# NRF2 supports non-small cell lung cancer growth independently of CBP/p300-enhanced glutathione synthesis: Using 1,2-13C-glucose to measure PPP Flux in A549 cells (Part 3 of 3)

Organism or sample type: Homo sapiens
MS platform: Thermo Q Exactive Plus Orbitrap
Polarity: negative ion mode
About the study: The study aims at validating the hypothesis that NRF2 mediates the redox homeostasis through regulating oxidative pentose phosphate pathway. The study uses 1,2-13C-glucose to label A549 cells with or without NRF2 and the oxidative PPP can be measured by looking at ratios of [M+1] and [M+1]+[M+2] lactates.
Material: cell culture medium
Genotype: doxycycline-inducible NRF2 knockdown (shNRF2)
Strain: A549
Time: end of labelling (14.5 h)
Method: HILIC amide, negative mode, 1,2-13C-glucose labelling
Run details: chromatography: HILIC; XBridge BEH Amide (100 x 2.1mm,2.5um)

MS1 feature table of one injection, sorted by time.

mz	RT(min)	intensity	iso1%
60.001	4.87	1.7e5	-
248.846	4.87	8.4e4	-
210.931	4.87	9.3e5	-
134.894	4.87	8.6e5	-
173.003	4.87	4.8e5	-
136.891	4.87	3.2e5	-
130.956	4.87	2.5e5	-
209.934	4.87	2.2e5	-
378.564	4.87	1.9e5	-
175.001	4.87	1.5e5	-
382.394	4.87	1.3e5	-
213.149	4.87	1.3e5	-
116.970	4.87	9.4e4	-
364.890	4.87	8.1e4	-
60.019	4.88	2.0e5	-
248.960	4.88	8.8e4	-
137.026	4.88	8.6e4	-
312.899	4.88	8.1e4	-
370.869	4.88	2.1e5	-
372.320	4.88	1.3e5	-
155.007	4.90	1.1e5	-
209.040	4.91	8.8e4	-
116.886	4.91	2.0e5	-
325.311	4.92	1.0e5	-
106.040	4.93	1.1e6	6
109.039	4.93	2.5e5	-
107.035	4.93	1.1e5	-
132.056	4.93	9.9e4	-
155.007	4.93	9.9e4	-
124.050	4.93	9.2e4	-
94.979	4.94	1.0e6	-
116.923	4.94	1.9e5	-
76.969	4.94	1.3e5	-
407.416	4.94	8.7e4	-
310.648	4.94	1.9e5	-
248.987	4.94	1.2e5	-
278.042	4.94	1.1e5	-
113.023	4.94	9.2e4	-
125.899	4.95	2.0e5	-
60.031	4.95	1.5e5	-
155.063	4.95	1.0e5	-
249.100	4.95	8.7e4	-
226.875	4.95	8.1e4	-
132.922	4.95	7.2e5	-
60.019	4.95	2.6e5	-
116.968	4.95	2.3e5	-
169.877	4.95	2.0e5	-
283.538	4.95	2.0e5	-
290.894	4.95	1.7e5	-
155.007	4.95	1.1e5	-
194.913	4.95	9.5e4	-
194.993	4.95	8.8e4	-
394.308	4.95	8.3e4	-
137.985	4.95	8.2e4	-
130.956	4.96	2.0e5	-
211.931	4.96	8.2e4	-
288.909	4.97	1.8e5	-
116.886	4.97	1.9e5	-
194.817	4.97	9.1e4	-
306.452	4.98	1.1e5	-
281.249	4.98	1.0e5	-
126.055	4.98	8.0e4	-
61.971	4.98	1.6e5	-
106.040	4.98	1.3e6	-
105.045	4.98	9.4e4	-
125.899	4.99	1.9e5	-
62.003	4.99	1.7e5	-
155.063	4.99	9.8e4	-
388.562	5.00	3.1e5	-
194.993	5.00	8.5e4	-
116.923	5.01	2.2e5	-
169.877	5.01	1.9e5	-
385.393	5.01	1.1e5	-
306.653	5.01	1.0e5	-
382.394	5.01	9.0e4	-
60.019	5.01	2.5e5	-
116.923	5.02	1.5e5	-
293.946	5.02	1.0e5	-
379.399	5.02	8.2e4	-
116.933	5.03	4.6e5	-
60.019	5.03	2.4e5	-
278.042	5.03	1.2e5	-
194.914	5.03	9.3e4	-
118.932	5.03	3.2e5	-
389.063	5.03	1.5e5	-
271.798	5.03	1.2e5	-
378.564	5.03	1.1e5	-
383.317	5.04	6.6e5	31
388.813	5.04	2.6e5	-
372.320	5.04	1.2e5	-
218.963	5.04	1.1e5	-
324.915	5.04	1.0e5	-
511.091	5.04	4.0e5	-
363.068	5.04	8.7e4	-
209.040	5.04	8.6e4	-
339.327	5.04	8.3e4	-
116.886	5.05	2.2e5	-
125.899	5.05	2.1e5	-
116.923	5.05	1.7e5	-
371.393	5.05	1.1e5	-
